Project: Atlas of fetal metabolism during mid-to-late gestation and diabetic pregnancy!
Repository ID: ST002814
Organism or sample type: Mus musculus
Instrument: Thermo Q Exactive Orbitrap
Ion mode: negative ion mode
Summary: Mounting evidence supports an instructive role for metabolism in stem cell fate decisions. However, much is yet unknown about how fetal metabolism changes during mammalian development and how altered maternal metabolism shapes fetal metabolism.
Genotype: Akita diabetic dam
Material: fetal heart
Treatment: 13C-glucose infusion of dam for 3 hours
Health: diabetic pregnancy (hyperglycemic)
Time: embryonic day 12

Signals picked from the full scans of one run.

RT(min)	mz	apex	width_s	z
26.72	167.0520	2.4e4	14	-
26.72	288.1204	1.1e4	31	-
26.72	182.9250	1.0e4	69	-
26.84	237.1330	1.3e4	79	-
26.90	182.9971	2.8e4	42	-
26.90	167.0521	2.4e4	24	-
26.90	182.9946	1.9e4	52	-
26.90	184.9944	9.4e3	66	-
26.90	166.0822	9.1e3	66	-
27.07	106.0394	4.2e4	17	-
27.07	166.0309	2.3e4	45	-
27.07	166.0644	1.8e4	41	-
27.12	183.0278	5.7e4	38	-
27.12	166.0685	1.1e4	34	-
27.30	182.9543	7.4e4	97	-
27.30	412.9845	9.2e3	139	-
27.47	167.0521	2.7e4	24	-
27.59	183.0291	4.4e4	73	-
